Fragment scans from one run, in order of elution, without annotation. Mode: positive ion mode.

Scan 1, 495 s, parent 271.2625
95.0820 / 10, 97.0994 / 26, 103.0583 / 38, 111.0807 / 17, 117.0880 / 38, 159.1366 / 29, 167.1362 / 26, 184.9428 / 24, 233.2482 / 42, 235.2130 / 16, 237.1584 / 29, 237.1891 / 30, 269.1496 / 42, 269.2639 / 26, 271.2639 / 100

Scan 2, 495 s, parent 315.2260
105.0336 / 34, 127.1486 / 35, 226.8184 / 5, 233.0446 / 24, 272.2589 / 42, 275.3036 / 32, 313.2763 / 42, 313.3609 / 17, 315.2244 / 100

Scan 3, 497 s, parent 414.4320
109.0949 / 15, 133.0992 / 19, 159.1193 / 23, 174.1326 / 20, 226.9597 / 20, 227.1907 / 22, 254.2088 / 19, 257.0985 / 18, 301.2097 / 19, 327.8330 / 24, 349.2690 / 28, 359.7241 / 17, 368.3444 / 21, 374.8130 / 21, 378.4013 / 15, 395.3660 / 25, 396.3576 / 21, 396.4192 / 34, 397.3885 / 19, 398.4129 / 14, 412.3097 / 17, 414.4356 / 100

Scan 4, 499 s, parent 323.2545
128.8531 / 97, 245.2040 / 100, 265.2518 / 78, 267.2686 / 57, 284.1783 / 64

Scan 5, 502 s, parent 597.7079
275.1386 / 16, 314.1260 / 20, 436.2120 / 22, 439.3186 / 17, 441.2983 / 21, 529.4051 / 32, 550.3306 / 18, 553.6880 / 20, 568.0318 / 21, 568.3685 / 22, 573.3332 / 17, 573.6737 / 25, 574.0339 / 25, 575.3174 / 18, 590.0671 / 16, 590.3669 / 16, 595.3501 / 24, 595.3994 / 33, 595.6732 / 20, 595.7097 / 35, 596.0637 / 40, 597.7149 / 100

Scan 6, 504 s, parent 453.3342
100.8658 / 77, 119.1041 / 100, 135.1184 / 83, 195.1216 / 74, 198.1443 / 51, 215.1709 / 17, 235.0243 / 77, 255.2064 / 64, 273.1749 / 55, 285.2705 / 87, 315.1716 / 83, 342.2374 / 26, 348.8564 / 55, 391.3374 / 53, 413.2400 / 47, 428.3254 / 43, 435.3610 / 70, 436.7076 / 85, 450.3217 / 79, 451.3156 / 79, 451.3467 / 91

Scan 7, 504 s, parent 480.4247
133.0878 / 27, 151.0887 / 24, 165.1074 / 20, 180.0871 / 27, 221.1385 / 31, 225.1255 / 19, 225.2569 / 28, 238.9093 / 16, 239.1492 / 24, 239.2694 / 25, 240.1476 / 25, 269.2906 / 36, 277.1401 / 20, 368.1880 / 17, 381.3265 / 35, 463.3390 / 26, 463.3993 / 100, 464.3978 / 58, 466.6868 / 24, 477.3676 / 22, 478.3248 / 32, 480.4296 / 25

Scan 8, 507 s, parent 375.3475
99.0593 / 40, 107.0696 / 52, 111.9304 / 35, 133.0883 / 52, 151.0932 / 100, 170.1821 / 53, 301.2800 / 42, 373.2363 / 48

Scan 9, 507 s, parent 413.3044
117.8567 / 49, 184.9817 / 31, 299.3502 / 39, 303.1484 / 29, 305.2765 / 35, 344.3849 / 5, 345.2275 / 15, 353.2992 / 26, 369.1676 / 32, 392.2527 / 25, 396.3790 / 29, 396.4340 / 30, 410.4626 / 19, 411.3072 / 52, 411.3449 / 41, 411.4186 / 28, 411.4821 / 27, 413.3024 / 100

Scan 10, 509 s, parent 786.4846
99.0389 / 23, 227.9650 / 23, 329.2431 / 20, 330.2334 / 20, 332.1713 / 20, 365.1434 / 22, 379.2569 / 18, 401.7803 / 24, 469.3856 / 18, 510.3455 / 18, 513.3580 / 20, 719.9502 / 18, 723.8541 / 21, 752.4822 / 100, 752.5381 / 18, 752.9809 / 90, 753.4805 / 41, 754.0067 / 55, 754.4641 / 19, 782.9710 / 20, 784.4308 / 20, 784.8156 / 19

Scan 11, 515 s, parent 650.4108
273.1704 / 8, 291.1791 / 6, 326.9098 / 6, 337.1043 / 6, 346.2277 / 7, 422.3141 / 7, 528.5797 / 6, 533.3724 / 6, 569.3020 / 6, 609.3961 / 7, 619.6241 / 7, 619.9164 / 11, 620.4072 / 100, 620.9091 / 49, 621.3985 / 15, 626.7292 / 6, 631.9020 / 6, 647.4846 / 9, 647.7050 / 7, 648.4315 / 10, 648.7640 / 11, 650.4026 / 76

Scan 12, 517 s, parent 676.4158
159.9661 / 19, 336.7975 / 22, 365.1389 / 41, 587.3908 / 16, 598.3802 / 17, 598.8901 / 17, 599.4052 / 17, 605.4188 / 25, 606.3735 / 17, 607.5040 / 24, 622.4473 / 18, 639.4357 / 33, 640.9460 / 19, 642.4205 / 100, 642.9254 / 85, 643.4237 / 26, 643.9376 / 25, 648.1923 / 24, 668.9908 / 16, 673.9059 / 16, 674.4729 / 19, 676.4127 / 53

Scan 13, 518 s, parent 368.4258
193.1193 / 5, 230.1673 / 5, 260.1906 / 4, 278.1216 / 4, 297.8202 / 3, 311.1771 / 5, 322.2816 / 4, 322.9608 / 4, 324.3358 / 7, 325.0208 / 3, 327.7573 / 4, 329.2363 / 7, 333.1628 / 6, 348.8821 / 5, 350.3261 / 3, 357.7072 / 4, 363.4482 / 6, 365.4240 / 6, 366.1397 / 10, 366.1750 / 5, 366.3987 / 5, 368.4240 / 100

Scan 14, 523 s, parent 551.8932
183.1042 / 35, 215.9917 / 31, 219.2037 / 32, 291.1120 / 36, 337.1163 / 35, 341.2250 / 41, 365.1650 / 58, 366.7947 / 33, 421.6816 / 34, 427.0158 / 37, 483.3081 / 37, 488.3136 / 36, 510.3454 / 31, 510.8179 / 47, 519.3463 / 39, 543.4001 / 33, 543.8642 / 40, 543.9013 / 36, 549.3680 / 67, 549.4718 / 38, 550.3419 / 31, 551.8909 / 100

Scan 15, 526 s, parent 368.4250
91.8707 / 4, 165.0282 / 1, 231.8587 / 6, 253.1851 / 5, 267.9565 / 6, 270.8444 / 4, 274.2156 / 4, 299.1995 / 7, 318.2144 / 7, 324.3291 / 8, 325.3084 / 7, 325.3371 / 4, 327.9667 / 2, 332.9852 / 5, 359.8491 / 4, 363.3501 / 2, 366.1349 / 16, 368.4256 / 100

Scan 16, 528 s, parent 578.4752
226.9444 / 7, 355.3091 / 9, 359.2103 / 11, 392.0259 / 11, 420.1297 / 8, 443.3325 / 5, 453.9604 / 11, 508.3555 / 10, 543.6644 / 10, 561.4285 / 6, 568.0883 / 11, 569.6786 / 10, 570.0350 / 6, 574.2722 / 13, 574.5107 / 4, 575.3315 / 9, 575.3940 / 25, 575.4277 / 11, 575.4795 / 9, 576.3966 / 14, 576.9059 / 11, 578.4755 / 100

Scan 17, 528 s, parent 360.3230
82.8943 / 4, 137.1338 / 8, 158.9648 / 58, 159.9637 / 9, 163.0725 / 11, 187.0111 / 13, 188.1751 / 15, 194.9628 / 2, 226.9491 / 29, 272.9934 / 12, 277.0699 / 12, 341.6882 / 11, 358.2754 / 12, 358.3696 / 17, 360.3193 / 100

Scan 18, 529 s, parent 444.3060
133.1013 / 5, 170.1240 / 5, 191.1107 / 6, 213.9984 / 6, 226.9366 / 7, 237.1676 / 6, 239.9251 / 7, 245.8746 / 8, 270.2053 / 8, 303.7812 / 10, 306.9080 / 5, 309.0316 / 7, 357.2137 / 7, 374.8741 / 7, 389.2918 / 7, 407.3690 / 7, 410.3069 / 5, 425.3351 / 5, 433.7958 / 5, 441.2395 / 6, 441.3218 / 7, 444.3039 / 100

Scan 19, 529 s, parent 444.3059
75.8856 / 19, 169.1209 / 16, 191.1080 / 10, 226.9564 / 21, 264.9344 / 12, 271.7977 / 9, 333.1732 / 11, 377.2904 / 10, 378.8926 / 10, 401.2339 / 14, 401.3496 / 10, 407.8272 / 11, 425.3597 / 15, 427.2625 / 11, 428.3493 / 10, 433.3151 / 15, 434.3266 / 18, 434.8245 / 14, 441.3483 / 14, 442.2436 / 12, 442.3064 / 12, 444.3025 / 100

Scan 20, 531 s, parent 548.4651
173.1572 / 14, 223.1054 / 7, 228.1881 / 9, 228.8049 / 9, 230.2825 / 7, 312.1369 / 6, 313.0729 / 7, 343.2584 / 6, 351.2735 / 7, 362.8192 / 8, 365.2344 / 9, 378.4522 / 9, 442.1486 / 9, 473.9214 / 9, 479.1744 / 11, 479.2398 / 7, 503.3254 / 11, 509.2684 / 5, 540.7786 / 10, 546.3936 / 9, 546.4261 / 18, 548.4663 / 100

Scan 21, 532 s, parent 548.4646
142.9398 / 13, 190.9764 / 8, 209.1123 / 8, 243.1707 / 13, 298.3325 / 11, 305.9750 / 5, 400.7766 / 9, 429.1582 / 8, 448.5286 / 5, 451.4461 / 9, 467.3623 / 5, 477.3418 / 8, 478.3207 / 8, 485.1881 / 10, 531.4095 / 10, 537.3356 / 6, 541.0052 / 5, 542.8262 / 10, 544.4039 / 4, 545.3750 / 14, 546.2213 / 7, 548.4647 / 100

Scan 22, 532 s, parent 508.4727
158.9688 / 34, 165.1177 / 24, 191.1827 / 26, 195.0522 / 30, 228.2301 / 30, 249.2041 / 26, 263.2304 / 26, 266.2520 / 100, 270.2420 / 25, 280.2632 / 67, 281.2652 / 33, 284.2563 / 24, 298.2638 / 52, 299.2649 / 24, 374.8635 / 26, 472.4535 / 25, 490.4600 / 59, 491.4777 / 29, 505.3501 / 30, 506.2050 / 25, 506.3080 / 24, 508.4661 / 81

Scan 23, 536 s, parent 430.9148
113.0614 / 25, 137.8714 / 33, 139.9898 / 19, 153.0667 / 20, 158.9634 / 24, 226.9517 / 100, 227.9530 / 26, 260.2481 / 33, 265.0867 / 20, 294.9456 / 35, 311.3067 / 21, 336.0678 / 22, 362.9260 / 80, 364.0020 / 24, 392.3217 / 21, 409.4689 / 20, 410.4361 / 25, 411.3537 / 18, 428.2053 / 27, 428.3165 / 20, 429.2625 / 21, 429.3133 / 19

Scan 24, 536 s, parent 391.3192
121.0363 / 31, 152.9510 / 35, 182.0848 / 26, 238.9181 / 30, 243.8379 / 22, 252.8711 / 34, 254.8690 / 31, 293.2315 / 26, 345.2147 / 39, 348.3318 / 20, 349.2611 / 21, 350.8176 / 35, 352.2917 / 28, 374.9128 / 28, 389.1427 / 24, 389.2134 / 29, 391.3175 / 100

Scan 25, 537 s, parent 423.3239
122.9274 / 15, 124.9393 / 21, 126.9608 / 14, 157.0204 / 16, 158.9642 / 12, 217.2437 / 12, 229.2030 / 13, 242.2907 / 14, 256.9878 / 8, 265.1464 / 14, 275.2292 / 18, 327.0347 / 19, 341.2892 / 13, 353.2692 / 5, 357.2571 / 10, 398.9390 / 23, 421.2231 / 9, 423.3291 / 100

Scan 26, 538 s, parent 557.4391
102.0248 / 5, 144.1921 / 6, 208.1009 / 5, 216.9274 / 5, 226.9564 / 6, 298.3091 / 6, 319.0571 / 5, 337.0991 / 5, 352.9039 / 6, 414.9138 / 5, 423.8688 / 5, 426.3434 / 4, 462.8605 / 5, 469.1421 / 5, 486.3561 / 5, 497.2096 / 7, 499.3778 / 5, 519.1400 / 5, 519.4030 / 6, 539.4844 / 5, 554.8762 / 5, 557.4423 / 100

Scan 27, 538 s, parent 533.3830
177.1111 / 18, 185.7973 / 16, 188.0150 / 16, 225.2246 / 16, 226.9424 / 16, 237.2209 / 18, 280.2629 / 16, 282.2437 / 14, 288.7443 / 13, 294.2937 / 12, 425.3371 / 15, 430.9339 / 15, 462.4195 / 18, 465.3560 / 13, 469.3534 / 17, 484.9963 / 13, 489.7991 / 22, 529.9893 / 11, 531.2593 / 16, 531.3465 / 13, 531.8705 / 18, 533.3846 / 100

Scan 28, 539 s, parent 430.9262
80.1007 / 23, 105.0668 / 18, 121.0675 / 20, 123.0906 / 26, 158.9644 / 30, 161.0134 / 19, 161.0917 / 17, 171.1102 / 7, 178.1669 / 16, 202.2111 / 25, 224.1565 / 9, 226.9485 / 100, 227.9510 / 24, 240.7625 / 19, 294.9348 / 25, 294.9469 / 16, 294.9580 / 27, 311.2800 / 22, 362.9298 / 27, 411.3416 / 21, 429.3256 / 24, 429.3897 / 33

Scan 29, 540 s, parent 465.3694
133.9775 / 43, 148.9429 / 36, 160.1726 / 27, 195.1211 / 28, 205.8890 / 39, 207.8873 / 41, 226.9592 / 26, 263.7659 / 51, 308.3005 / 19, 326.8923 / 37, 367.8203 / 58, 424.3378 / 21, 426.6698 / 24, 428.9175 / 30, 431.9319 / 53, 447.3982 / 30, 452.3965 / 20, 452.6718 / 23, 463.2904 / 43, 463.3610 / 34, 463.4019 / 37, 465.3625 / 100

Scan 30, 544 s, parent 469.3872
95.0838 / 11, 254.0875 / 3, 262.1390 / 6, 270.0348 / 5, 332.1091 / 7, 345.8652 / 4, 354.7423 / 5, 363.1627 / 6, 386.3711 / 10, 387.0443 / 4, 393.9706 / 10, 401.8116 / 4, 418.0511 / 5, 434.4463 / 4, 435.3387 / 7, 444.5186 / 5, 461.3772 / 4, 466.3154 / 9, 466.3541 / 4, 467.2873 / 7, 467.3776 / 5, 469.3840 / 100

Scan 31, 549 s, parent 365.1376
78.9201 / 5, 99.9462 / 5, 122.0984 / 6, 158.9595 / 7, 159.9184 / 2, 170.9922 / 5, 191.8295 / 5, 195.1212 / 9, 202.9325 / 4, 226.9489 / 18, 227.9529 / 7, 228.9517 / 6, 243.0862 / 2, 254.8562 / 6, 267.0605 / 5, 297.9159 / 1, 299.2021 / 5, 329.9477 / 4, 363.2352 / 5, 363.2845 / 5, 363.3415 / 6, 365.1344 / 100

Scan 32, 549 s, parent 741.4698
161.9713 / 21, 243.1731 / 21, 404.3217 / 17, 514.8698 / 18, 556.8209 / 20, 583.3943 / 20, 604.5039 / 17, 607.4534 / 17, 694.9846 / 19, 699.7992 / 20, 714.4333 / 24, 715.4711 / 21, 718.6210 / 23, 719.6511 / 30, 720.5377 / 20, 722.4302 / 19, 724.4860 / 28, 738.8228 / 19, 739.0264 / 17, 739.4832 / 33, 741.4705 / 100, 741.4772 / 87

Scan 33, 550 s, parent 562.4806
209.1866 / 21, 226.9478 / 17, 279.2110 / 12, 294.2821 / 25, 319.1800 / 14, 362.9222 / 30, 365.1382 / 12, 405.3148 / 14, 427.3283 / 14, 430.8988 / 16, 442.7292 / 17, 493.2342 / 15, 498.3752 / 15, 525.3325 / 21, 542.5002 / 11, 559.3925 / 13, 559.4116 / 15, 559.4242 / 14, 560.3893 / 30, 560.4276 / 12, 560.5422 / 16, 562.4805 / 100

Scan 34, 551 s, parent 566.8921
95.0843 / 27, 125.0948 / 32, 158.9647 / 26, 176.9731 / 24, 178.0577 / 30, 221.1062 / 28, 226.9540 / 100, 227.9507 / 28, 269.2941 / 32, 278.2881 / 24, 294.9353 / 50, 295.1988 / 27, 312.2917 / 27, 340.1532 / 27, 362.9290 / 45, 430.9226 / 25, 430.9746 / 23, 526.3383 / 23, 563.4742 / 26, 564.2682 / 26, 564.5094 / 22, 565.3562 / 29

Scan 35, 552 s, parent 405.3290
163.1213 / 42, 172.9818 / 18, 175.1535 / 29, 198.9550 / 25, 217.1875 / 46, 230.8326 / 5, 284.8608 / 35, 317.8135 / 29, 337.0949 / 27, 339.0235 / 27, 359.3209 / 25, 371.0315 / 23, 403.2964 / 42, 405.3306 / 100

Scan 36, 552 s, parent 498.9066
92.9748 / 27, 158.9626 / 15, 226.1273 / 25, 226.7473 / 9, 226.9526 / 100, 294.9305 / 15, 300.7924 / 14, 319.2344 / 17, 320.8700 / 27, 362.7852 / 22, 362.9353 / 33, 364.9227 / 12, 365.1318 / 20, 381.2531 / 28, 402.3044 / 20, 407.3824 / 17, 430.9828 / 23, 435.2327 / 13, 449.3006 / 18, 462.3760 / 22, 463.2924 / 18, 497.3899 / 22

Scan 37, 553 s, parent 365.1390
137.0272 / 7, 157.1200 / 6, 158.9655 / 18, 159.9896 / 8, 201.8179 / 6, 205.8616 / 5, 217.2112 / 4, 226.9532 / 31, 227.2003 / 4, 227.7647 / 4, 227.9467 / 5, 251.8856 / 5, 279.7746 / 3, 286.2907 / 6, 307.3698 / 3, 321.3150 / 7, 321.8647 / 5, 326.9193 / 7, 362.2248 / 3, 363.1876 / 5, 363.2529 / 7, 365.1371 / 100

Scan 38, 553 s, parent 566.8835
79.8960 / 18, 226.9515 / 37, 285.2880 / 15, 294.9326 / 22, 297.2786 / 18, 362.9291 / 33, 405.3047 / 17, 418.2205 / 22, 430.9144 / 100, 431.9076 / 16, 433.6983 / 16, 487.7748 / 17, 495.2542 / 19, 497.3116 / 17, 498.9030 / 28, 548.5228 / 16, 563.4136 / 16, 563.5098 / 18, 564.3777 / 20, 564.5042 / 20, 565.3420 / 18, 566.8876 / 32

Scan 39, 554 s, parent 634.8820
150.9936 / 18, 158.9670 / 19, 209.0810 / 25, 226.2802 / 30, 226.9504 / 62, 227.9540 / 23, 229.8873 / 20, 265.1105 / 20, 294.9394 / 34, 334.2946 / 21, 352.7603 / 21, 362.9303 / 100, 363.9223 / 21, 430.9113 / 64, 433.3667 / 33, 434.8472 / 20, 498.9013 / 22, 515.3510 / 17, 565.3664 / 22, 631.4300 / 24, 631.9415 / 20, 632.4069 / 32

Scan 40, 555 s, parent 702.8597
135.0517 / 14, 158.9581 / 21, 184.8949 / 21, 226.9506 / 40, 255.7669 / 17, 361.8801 / 14, 362.9225 / 82, 363.9352 / 16, 385.2513 / 19, 395.3568 / 14, 430.9149 / 100, 430.9596 / 25, 431.9053 / 25, 443.2297 / 17, 471.3518 / 16, 498.9034 / 19, 699.0391 / 15, 699.3917 / 17, 699.5865 / 19, 700.1868 / 22, 700.5305 / 15, 701.0403 / 22

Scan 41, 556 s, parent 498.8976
78.9079 / 14, 79.9972 / 14, 90.9780 / 10, 93.0936 / 15, 100.0259 / 18, 121.0101 / 13, 141.0588 / 14, 158.9645 / 14, 223.1705 / 17, 226.9509 / 100, 227.9593 / 15, 228.2599 / 17, 294.9374 / 22, 362.9252 / 31, 365.1368 / 12, 393.2293 / 10, 429.9084 / 12, 458.4120 / 15, 496.9949 / 13, 497.3171 / 25, 497.3593 / 26, 497.3976 / 16

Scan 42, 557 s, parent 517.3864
87.8632 / 14, 202.1766 / 10, 226.9464 / 23, 233.1144 / 26, 234.1205 / 12, 243.9367 / 12, 244.9304 / 12, 289.2172 / 10, 300.1917 / 13, 313.7316 / 10, 334.9419 / 11, 362.9136 / 10, 381.3011 / 9, 383.2800 / 15, 451.2133 / 14, 475.7642 / 9, 504.2229 / 11, 504.9024 / 10, 514.3967 / 10, 515.3535 / 13, 515.3893 / 11, 517.3856 / 100

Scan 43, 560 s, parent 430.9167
129.0946 / 14, 131.8386 / 14, 158.9602 / 22, 184.8853 / 12, 197.8547 / 10, 206.1513 / 17, 221.1610 / 12, 226.9509 / 100, 227.9702 / 11, 277.1849 / 11, 280.2253 / 12, 294.9385 / 22, 362.9208 / 51, 377.1730 / 14, 380.9901 / 16, 411.3423 / 11, 411.3705 / 12, 414.1161 / 14, 428.2968 / 13, 428.7144 / 10, 429.3574 / 22, 429.3659 / 16

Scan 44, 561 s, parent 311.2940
103.9529 / 34, 162.0036 / 25, 180.9873 / 33, 247.2552 / 25, 297.0292 / 37, 299.9176 / 17, 309.1283 / 100

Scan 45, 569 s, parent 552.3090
142.9366 / 100, 144.9280 / 17, 158.9109 / 8, 175.1451 / 7, 277.1388 / 6, 298.3352 / 6, 338.1056 / 7, 384.3070 / 8, 395.3533 / 7, 473.8914 / 8, 510.3516 / 6, 511.2708 / 64, 512.2750 / 28, 513.2687 / 13, 518.4817 / 7, 529.2634 / 8, 536.4912 / 6, 543.8607 / 6, 549.4331 / 8, 550.4785 / 6, 550.5279 / 7, 550.6263 / 11

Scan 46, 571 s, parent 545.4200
242.9194 / 27, 261.1388 / 19, 292.2443 / 7, 299.1923 / 20, 331.1856 / 23, 362.9131 / 27, 410.1053 / 26, 436.8853 / 33, 477.4010 / 18, 520.2258 / 9, 527.6289 / 12, 528.9235 / 20, 535.7752 / 14, 542.6431 / 13, 543.3803 / 23, 543.4455 / 33, 543.7703 / 9, 545.4155 / 100

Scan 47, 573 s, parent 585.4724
164.9172 / 8, 191.0273 / 7, 221.1697 / 9, 226.9505 / 11, 303.2113 / 7, 309.8917 / 8, 362.9265 / 11, 390.1467 / 9, 409.7208 / 8, 421.8759 / 7, 425.2471 / 7, 517.0966 / 9, 553.8824 / 14, 578.9200 / 10, 582.4069 / 8, 582.5798 / 11, 583.4208 / 10, 583.4600 / 13, 583.5410 / 10, 583.6420 / 11, 583.8776 / 8, 585.4685 / 100

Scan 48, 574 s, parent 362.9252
96.9704 / 13, 158.9635 / 41, 163.0706 / 16, 190.1661 / 18, 209.1644 / 25, 223.0908 / 28, 226.9574 / 100, 227.9539 / 26, 292.9293 / 22, 322.2538 / 19, 344.8351 / 21, 345.3121 / 15, 360.3179 / 27, 361.1379 / 20, 361.1950 / 22, 361.2414 / 30, 361.3122 / 18

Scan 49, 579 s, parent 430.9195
90.9721 / 11, 119.0842 / 13, 158.8051 / 22, 158.9608 / 30, 165.0883 / 17, 182.8858 / 11, 184.8862 / 16, 226.9479 / 100, 227.8565 / 14, 294.9287 / 30, 311.2957 / 14, 333.8089 / 11, 350.9662 / 11, 362.9244 / 44, 363.9278 / 14, 371.1525 / 12, 384.3823 / 11, 428.3587 / 13, 429.2455 / 12, 429.3112 / 12, 429.3671 / 63, 430.9253 / 35

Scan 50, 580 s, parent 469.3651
132.9891 / 9, 184.8972 / 8, 199.1261 / 8, 200.9474 / 5, 226.9495 / 9, 268.9608 / 9, 282.8719 / 8, 288.2770 / 6, 309.3683 / 5, 329.2763 / 5, 336.9374 / 6, 362.2088 / 4, 364.8348 / 9, 372.3588 / 8, 380.9690 / 5, 391.9795 / 6, 399.1643 / 7, 407.4141 / 7, 466.3171 / 9, 467.2843 / 15, 467.3726 / 5, 469.3656 / 100

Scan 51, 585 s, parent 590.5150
108.0806 / 58, 142.9348 / 68, 193.1967 / 59, 226.9476 / 56, 235.1217 / 59, 283.2802 / 64, 317.9228 / 56, 430.9200 / 64, 457.8427 / 92, 481.8219 / 78, 511.2844 / 100, 513.2999 / 81, 558.3585 / 88, 565.7147 / 88, 569.6271 / 56, 570.0452 / 92, 578.8705 / 68, 587.3866 / 66, 587.4013 / 58, 587.4238 / 61, 587.5626 / 81, 587.9232 / 68

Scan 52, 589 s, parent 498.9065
126.1088 / 8, 158.9640 / 18, 185.2399 / 9, 226.9503 / 100, 227.0814 / 3, 227.9502 / 10, 228.2436 / 3, 294.9314 / 12, 295.9358 / 9, 302.2106 / 5, 318.1022 / 4, 362.9286 / 14, 385.9203 / 11, 429.3533 / 7, 456.3365 / 8, 458.8315 / 10, 497.3118 / 9, 497.3704 / 9

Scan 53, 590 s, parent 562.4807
181.0247 / 5, 226.9452 / 54, 236.7745 / 11, 275.1506 / 10, 294.9406 / 11, 324.8469 / 9, 337.1034 / 9, 362.9346 / 18, 423.1770 / 7, 429.3347 / 13, 430.9044 / 28, 436.9670 / 7, 455.0279 / 8, 456.4173 / 10, 495.1791 / 6, 498.8845 / 11, 540.3074 / 14, 559.3107 / 5, 559.3571 / 8, 559.4074 / 9, 560.4269 / 12, 562.4724 / 100

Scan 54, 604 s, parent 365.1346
110.9716 / 13, 119.0777 / 12, 127.1125 / 10, 190.1679 / 11, 201.0202 / 13, 214.9193 / 11, 227.1361 / 19, 239.0562 / 9, 243.0922 / 14, 243.9308 / 12, 247.1244 / 15, 283.1322 / 11, 297.1740 / 11, 297.8813 / 9, 317.1950 / 15, 321.2133 / 10, 330.0197 / 12, 357.2473 / 15, 362.6851 / 10, 363.1666 / 8, 363.2615 / 11, 365.1356 / 100

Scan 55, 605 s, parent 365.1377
166.1727 / 11, 187.1771 / 8, 203.0629 / 8, 215.0303 / 10, 222.1188 / 7, 230.2606 / 9, 234.8834 / 8, 235.1092 / 8, 252.7570 / 12, 297.1708 / 7, 299.1965 / 10, 305.2295 / 15, 322.1631 / 7, 325.1818 / 8, 332.2510 / 9, 336.2501 / 8, 349.2013 / 9, 356.8564 / 8, 363.1328 / 7, 363.2465 / 8, 363.2799 / 8, 365.1324 / 100

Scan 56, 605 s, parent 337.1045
257.2448 / 48, 270.9386 / 23, 272.8947 / 26, 281.2300 / 40, 287.1285 / 31, 290.9624 / 29, 293.1836 / 35, 299.2985 / 27, 308.1574 / 34, 319.1870 / 32, 330.2007 / 31, 335.2508 / 27, 337.1056 / 100

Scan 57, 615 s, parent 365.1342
134.9354 / 25, 159.8580 / 28, 275.9512 / 18, 282.1052 / 24, 292.1859 / 22, 298.8854 / 21, 304.3539 / 8, 334.8974 / 24, 342.8444 / 29, 365.1389 / 100

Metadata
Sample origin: Homo sapiens
MS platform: maXis
Method: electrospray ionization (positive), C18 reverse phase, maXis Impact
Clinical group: healthy
Material: skin swab
Extract: ethanol-water (1:1)
Dataset: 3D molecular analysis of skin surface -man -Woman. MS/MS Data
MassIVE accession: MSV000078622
